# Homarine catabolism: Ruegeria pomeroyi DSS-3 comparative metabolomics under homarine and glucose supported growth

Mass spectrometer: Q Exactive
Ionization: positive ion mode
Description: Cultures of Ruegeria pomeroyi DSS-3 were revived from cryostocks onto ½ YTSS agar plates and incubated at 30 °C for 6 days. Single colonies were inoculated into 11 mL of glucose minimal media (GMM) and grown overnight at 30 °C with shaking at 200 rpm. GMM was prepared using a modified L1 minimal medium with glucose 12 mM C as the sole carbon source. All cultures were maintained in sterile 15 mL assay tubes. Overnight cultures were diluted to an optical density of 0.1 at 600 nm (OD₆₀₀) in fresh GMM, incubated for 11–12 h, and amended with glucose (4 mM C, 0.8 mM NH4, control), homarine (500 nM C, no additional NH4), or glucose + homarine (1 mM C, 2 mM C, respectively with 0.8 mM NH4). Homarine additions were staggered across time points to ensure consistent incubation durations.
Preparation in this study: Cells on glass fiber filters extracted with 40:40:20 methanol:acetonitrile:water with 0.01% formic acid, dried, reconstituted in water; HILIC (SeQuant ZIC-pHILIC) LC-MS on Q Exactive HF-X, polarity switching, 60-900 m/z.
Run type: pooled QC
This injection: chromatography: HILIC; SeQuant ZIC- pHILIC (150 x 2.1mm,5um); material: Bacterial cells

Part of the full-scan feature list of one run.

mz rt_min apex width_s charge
261.946 16.40 4.8e4 188 -
283.954 16.40 1.8e4 37 -
302.925 16.40 1.8e4 14 -
108.057 16.40 1.6e4 12 -
128.954 16.42 1.4e5 393 -
222.024 16.42 2.7e4 30 -
300.977 16.42 2.6e4 138 -
271.008 16.42 1.9e4 32 -
244.033 16.42 1.8e4 14 -
260.009 16.42 1.8e4 128 -
492.323 16.42 1.7e4 6 -
167.107 16.42 1.7e4 28 -
260.912 16.42 1.7e4 27 -
179.054 16.43 3.0e4 40 -
240.986 16.43 1.8e4 21 -
154.086 16.43 1.7e4 37 -
95.050 16.46 2.7e4 7 -
434.930 16.46 2.0e4 60 -
96.081 16.46 1.8e4 33 -
224.100 16.46 1.6e4 32 -
261.006 16.46 1.6e4 65 -
221.071 16.48 2.1e4 39 -
94.546 16.51 4.3e4 12 -
345.916 16.53 1.6e4 88 -
219.989 16.54 6.4e4 289 -
237.001 16.54 5.0e4 214 -
327.944 16.54 2.1e4 22 -
197.972 16.54 1.7e4 35 -
523.896 16.54 1.6e4 20 -
156.138 16.54 1.6e4 15 -
203.007 16.57 4.3e4 101 -
236.073 16.57 1.7e4 11 -
155.118 16.57 1.6e4 37 -
223.954 16.57 1.6e4 52 -
94.547 16.59 2.7e4 9 -
274.986 16.61 1.9e4 18 -
193.159 16.61 1.6e4 34 -
223.051 16.61 1.6e4 11 -
62.983 16.62 5.9e4 302 -
254.966 16.62 1.6e4 9 -
120.973 16.64 1.2e5 120 -
166.071 16.65 6.6e4 274 -
141.014 16.65 1.6e4 49 -
97.065 16.67 2.0e4 22 -
240.957 16.68 1.9e4 44 -
857.268 16.68 1.9e4 20 -
221.023 16.72 9.3e4 247 -
163.033 16.75 1.4e5 427 -
186.944 16.75 9.7e4 292 -
161.999 16.75 4.3e4 213 -
221.987 16.75 2.1e4 44 -
128.107 16.75 1.9e4 51 -
171.102 16.75 1.8e4 43 -
188.128 16.75 1.7e4 52 -
299.943 16.75 1.7e4 75 -
212.144 16.80 1.8e4 50 -
128.071 16.80 1.6e4 26 -
76.076 16.81 3.4e4 39 -
439.995 16.81 1.8e4 7 -
352.259 16.83 3.6e4 40 -
100.076 16.84 1.1e5 103 -
95.050 16.84 2.8e4 13 -
105.111 16.86 3.1e4 26 -
336.326 16.86 1.8e4 29 -
307.956 16.87 2.0e4 33 -
97.065 16.87 1.9e4 8 -
67.042 16.89 2.1e4 67 -
218.150 16.91 2.8e4 25 -
345.916 16.91 1.9e4 17 -
130.967 16.91 1.8e4 42 -
226.937 16.92 1.8e4 110 -
256.227 16.92 1.8e4 36 -
654.225 16.92 1.7e4 15 -
188.942 16.94 2.2e4 43 -
102.034 16.95 5.7e4 142 -
234.185 16.95 2.0e4 39 -
178.058 16.95 1.7e4 23 -
94.546 17.00 4.5e4 7 -
121.973 17.00 2.0e4 63 -
199.169 17.02 1.7e4 26 -
392.288 17.03 1.8e4 35 -
140.067 17.03 1.7e4 26 -
95.050 17.06 3.3e4 23 -
102.055 17.11 1.6e4 25 -
260.912 17.13 1.7e4 30 -
154.086 17.16 1.6e4 30 -
120.973 17.17 1.1e5 131 -
299.943 17.17 1.6e4 16 -
390.940 17.21 1.8e4 95 -
133.097 17.24 2.6e4 40 -
492.324 17.24 1.6e4 55 -
256.264 17.27 2.1e4 30 -
336.326 17.27 1.6e4 41 -
139.075 17.33 1.7e4 31 -
288.924 17.33 1.6e4 41 -
414.981 17.35 1.7e4 57 -
136.112 17.36 1.3e5 204 -
95.050 17.38 3.0e4 10 -
202.918 17.39 2.6e4 115 -
271.008 17.39 1.7e4 66 -
94.546 17.41 4.2e4 21 -
116.071 17.41 3.3e4 98 -
303.959 17.41 2.5e4 61 -
184.029 17.41 1.6e4 14 -
270.012 17.43 1.6e4 93 -
239.985 17.44 3.6e4 228 -
66.035 17.44 2.0e4 42 -
123.117 17.44 1.7e4 12 -
260.912 17.47 1.6e4 26 -
307.956 17.49 1.8e4 91 -
112.112 17.52 5.2e4 99 -
195.065 17.52 1.6e4 14 -
346.950 17.54 2.3e4 23 -
434.930 17.54 1.8e4 19 -
179.035 17.54 1.7e4 54 -
122.970 17.55 2.2e4 115 -
140.016 17.55 2.0e4 5 -
67.042 17.57 1.7e4 79 -
102.092 17.58 8.7e4 293 -
151.087 17.60 1.6e4 12 -
111.069 17.62 3.5e4 124 -
226.159 17.62 1.6e4 12 -
208.040 17.63 1.7e4 26 -
85.077 17.68 1.3e5 4 -
103.087 17.68 8.2e4 4 -
156.983 17.68 1.7e4 13 -
95.050 17.69 3.0e4 17 -
223.021 17.77 3.1e4 14 -
225.984 17.77 1.7e4 15 -
101.035 17.77 1.6e4 12 -
126.092 17.79 1.6e4 39 -
289.958 17.80 2.1e4 159 -
420.332 17.87 2.0e4 198 -
72.045 17.87 1.6e4 40 -
130.967 17.91 1.7e4 46 -
362.927 17.91 1.6e4 31 -
122.072 17.93 5.9e4 137 -
112.062 17.93 2.9e4 19 -
157.074 17.95 1.2e5 216 -
283.954 17.95 1.9e4 52 -
269.125 17.96 4.9e4 42 -
136.950 17.96 1.9e4 166 -
183.161 18.01 2.3e4 66 -
210.058 18.01 1.7e4 23 -
119.084 18.01 1.6e4 17 -
117.103 18.02 1.8e4 13 -
144.138 18.04 1.8e4 98 -
223.954 18.04 1.7e4 26 -
227.257 18.04 1.7e4 94 -
94.546 18.06 4.7e4 8 -
224.100 18.06 1.8e4 82 -
288.924 18.06 1.6e4 27 -
256.264 18.07 2.5e4 29 -
164.107 18.07 1.7e4 10 -
142.939 18.09 1.7e4 17 -
102.055 18.09 1.6e4 14 -
149.060 18.10 2.0e4 16 -
139.050 18.10 1.8e4 126 -
130.050 18.12 1.8e4 14 -
154.123 18.13 2.1e4 91 -
90.056 18.13 2.0e4 70 -
208.040 18.15 2.0e4 56 -
103.956 18.15 1.6e4 12 -
260.912 18.17 1.6e4 21 -
125.108 18.18 1.9e4 10 -
95.050 18.20 3.8e4 19 -
271.008 18.20 1.7e4 46 -
94.546 18.21 4.7e4 26 -
362.928 18.25 1.6e4 80 -
119.084 18.28 1.9e4 9 -
199.169 18.31 1.9e4 28 -
94.547 18.34 3.8e4 9 -
171.138 18.34 1.7e4 140 -
195.138 18.34 1.6e4 9 -
95.050 18.40 3.6e4 10 -
392.288 18.40 2.1e4 9 -
197.972 18.40 1.8e4 43 -
141.091 18.40 1.7e4 27 -
188.128 18.40 1.6e4 71 -
240.143 18.42 1.6e4 47 -
86.097 18.42 1.6e4 9 -
133.061 18.42 1.6e4 12 -
179.035 18.43 2.1e4 60 -
274.274 18.43 1.9e4 58 -
184.029 18.43 1.6e4 9 -
142.123 18.45 1.7e4 80 -
137.116 18.45 1.6e4 65 -
128.071 18.45 1.6e4 65 -
414.981 18.50 1.6e4 19 -
94.547 18.54 3.9e4 29 -
198.185 18.58 1.7e4 89 -
255.962 18.58 1.7e4 18 -
130.933 18.59 1.6e4 97 -
95.050 18.61 3.6e4 8 -
155.107 18.62 1.8e4 36 -
124.076 18.67 1.9e4 101 -
94.546 18.69 4.1e4 8 -
137.082 18.69 1.7e4 8 -
221.071 18.70 1.8e4 114 -
193.159 18.70 1.7e4 179 -
187.945 18.70 1.7e4 17 -
492.324 18.72 1.8e4 49 -
256.227 18.73 1.8e4 104 -
97.065 18.83 1.9e4 46 -
199.181 18.84 1.7e4 9 -
95.050 18.86 3.2e4 6 -
227.254 18.86 1.6e4 20 -
99.092 18.92 1.9e4 48 -
304.992 18.95 2.5e4 60 -
94.546 18.99 4.4e4 24 -
74.061 19.03 1.1e5 344 -
123.081 19.05 3.1e4 47 -
82.538 19.10 3.3e4 8 -
245.025 19.11 2.1e4 111 -
128.107 19.16 2.3e4 17 -
95.050 19.21 3.9e4 21 -
77.043 19.22 1.2e5 28 -
125.108 19.22 1.6e4 53 -
140.067 19.25 1.7e4 140 -
391.961 19.32 1.6e4 72 -
95.050 19.33 3.8e4 14 -
150.091 19.33 2.1e4 27 -
94.546 19.35 4.7e4 9 -
523.895 19.36 2.0e4 17 -
156.138 19.38 1.6e4 22 -
60.067 19.40 5.4e4 158 -
141.014 19.40 1.9e4 22 -
130.086 19.44 4.9e4 38 -
94.546 19.44 3.7e4 8 -
341.942 19.46 1.9e4 98 -
84.058 19.46 1.6e4 42 -
78.956 19.52 2.0e4 226 -
122.970 19.52 1.8e4 30 -
137.082 19.52 1.7e4 45 -
147.113 19.55 4.1e4 29 -
149.082 19.55 2.0e4 213 -
227.253 19.57 1.7e4 56 -
84.081 19.58 1.7e4 45 -
197.017 19.58 1.7e4 41 -
94.546 19.60 4.1e4 23 -
139.050 19.63 1.9e4 35 -
103.087 19.65 5.0e4 12 -
74.061 19.66 1.2e5 20 -
151.097 19.73 1.8e4 131 -
420.332 19.73 1.8e4 89 -
143.055 19.73 1.6e4 79 -
271.008 19.74 1.7e4 70 -
171.102 19.74 1.7e4 12 -
119.083 19.74 1.7e4 28 -
247.961 19.74 1.6e4 61 -
345.916 19.76 1.8e4 178 -
172.097 19.76 1.6e4 61 -
195.065 19.77 1.6e4 82 -
226.937 19.79 1.8e4 26 -
141.014 19.79 1.7e4 24 -
200.034 19.79 1.6e4 12 -
95.050 19.81 4.8e4 14 -
94.546 19.85 4.4e4 9 -
536.165 19.87 1.6e4 42 -
137.082 19.88 1.9e4 100 -
107.061 19.90 1.7e4 34 -
148.112 19.90 1.6e4 61 -
112.062 19.92 4.5e4 20 -
96.056 19.92 3.1e4 20 -
100.076 19.93 1.3e5 336 -
195.123 19.95 1.7e4 94 -
167.107 19.95 1.7e4 102 -
99.092 19.95 1.7e4 25 -
86.097 19.96 1.8e4 10 -
94.546 19.98 4.6e4 23 -
120.056 19.98 2.1e4 17 -
221.071 19.98 1.9e4 66 -
80.050 20.03 1.1e5 147 -
60.067 20.03 5.6e4 44 -
220.990 20.03 2.1e4 21 -
137.071 20.03 1.6e4 40 -
61.068 20.04 2.2e4 56 -
95.050 20.06 6.6e4 9 -
124.087 20.06 3.5e4 50 -
256.227 20.09 2.1e4 9 -
274.274 20.09 1.9e4 46 -
101.060 20.09 1.6e4 8 -
178.058 20.10 2.4e4 8 -
184.037 20.14 2.4e4 7 -
183.102 20.15 1.8e4 46 -
110.072 20.17 6.8e4 341 -
346.950 20.18 1.9e4 79 -
136.971 20.18 1.6e4 12 -
60.082 20.21 1.6e4 30 -
190.957 20.21 1.6e4 7 -
283.954 20.25 1.7e4 42 -
164.034 20.26 1.7e4 52 -
102.055 20.29 1.6e4 52 -
179.093 20.29 1.6e4 22 -
245.096 20.32 3.8e4 6 -
492.324 20.32 1.7e4 52 -
362.927 20.32 1.6e4 27 -
154.086 20.32 1.6e4 18 -
94.546 20.36 4.6e4 19 -
150.103 20.36 2.2e4 60 -
188.128 20.36 1.7e4 215 -
396.970 20.37 1.6e4 13 -
331.011 20.40 1.9e4 43 -
195.065 20.43 1.7e4 22 -
155.107 20.45 1.7e4 72 -
188.942 20.48 1.6e4 43 -
229.117 20.48 1.6e4 26 -
227.252 20.50 1.7e4 35 -
341.942 20.51 1.6e4 8 -
283.954 20.53 1.8e4 55 -
184.124 20.54 6.7e4 26 -
248.123 20.54 2.3e4 32 -
184.130 20.54 2.2e4 21 -
119.083 20.54 1.8e4 30 -
198.185 20.54 1.7e4 58 -
414.981 20.54 1.7e4 27 -
274.274 20.54 1.6e4 27 -
207.109 20.58 1.7e4 25 -
233.112 20.61 1.8e4 178 -
222.953 20.62 2.3e4 50 -
197.972 20.62 1.7e4 55 -
140.067 20.64 2.0e4 87 -
130.967 20.64 1.7e4 57 -
331.011 20.64 1.7e4 14 -
95.050 20.65 5.1e4 33 -
94.546 20.65 3.8e4 21 -
122.970 20.65 2.0e4 99 -
85.040 20.65 1.7e4 66 -
175.123 20.65 1.6e4 75 -
166.050 20.65 1.6e4 109 -
95.025 20.68 5.7e4 148 -
139.075 20.68 1.6e4 48 -
60.067 20.70 5.0e4 8 -
214.180 20.72 1.6e4 29 -
95.050 20.78 5.0e4 12 -
200.034 20.78 1.7e4 111 -
125.986 20.78 1.7e4 73 -
94.547 20.80 3.4e4 9 -
131.118 20.84 1.9e4 17 -
114.055 20.84 1.9e4 47 -
226.937 20.84 1.8e4 77 -
136.112 20.86 9.5e4 148 -
76.040 20.87 1.7e4 8 -
260.912 20.87 1.7e4 13 -
95.050 20.92 4.8e4 8 -
255.962 20.94 1.6e4 8 -
76.076 20.95 1.7e4 155 -
307.956 20.95 1.7e4 117 -
536.165 20.97 1.9e4 37 -
185.154 20.97 1.6e4 20 -
171.138 21.01 1.8e4 46 -
95.050 21.05 4.0e4 4 -
102.022 21.05 3.3e4 116 -
195.123 21.05 2.3e4 27 -
154.086 21.05 1.8e4 25 -
142.123 21.05 1.7e4 76 -
94.546 21.09 3.8e4 5 -
126.103 21.09 1.7e4 22 -
119.083 21.11 2.0e4 52 -
139.050 21.14 1.7e4 71 -
127.050 21.14 1.6e4 81 -
198.001 21.14 1.6e4 18 -
94.547 21.16 2.9e4 9 -
151.097 21.16 2.0e4 24 -
95.050 21.17 4.8e4 8 -
227.250 21.17 1.7e4 24 -
84.058 21.17 1.6e4 61 -
72.082 21.19 1.1e5 31 -
86.097 21.19 2.0e4 21 -
260.912 21.19 1.7e4 31 -
80.050 21.20 9.9e4 54 -
138.091 21.22 7.4e4 286 -
125.986 21.22 1.8e4 57 -
137.071 21.22 1.7e4 19 -
188.942 21.22 1.6e4 21 -
112.062 21.23 4.8e4 16 -
202.922 21.23 3.0e4 37 -
126.092 21.23 1.7e4 39 -
120.056 21.23 1.6e4 17 -
174.113 21.25 1.6e4 25 -
346.950 21.27 2.2e4 60 -
144.138 21.27 1.9e4 39 -
492.323 21.28 1.8e4 17 -
154.098 21.30 2.0e4 102 -
220.990 21.31 1.8e4 68 -
286.249 21.33 3.5e4 39 -
202.918 21.33 2.2e4 96 -
99.092 21.34 1.9e4 88 -
95.050 21.36 5.9e4 13 -
180.109 21.38 1.6e4 8 -
259.916 21.39 2.2e4 35 -
396.970 21.39 1.6e4 34 -
140.017 21.41 2.1e4 11 -
227.250 21.41 1.8e4 15 -
226.967 21.41 1.6e4 7 -
60.067 21.42 5.4e4 119 -
169.086 21.42 1.6e4 13 -
140.082 21.44 6.4e4 45 -
183.939 21.44 2.2e4 21 -
300.943 21.44 1.7e4 14 -
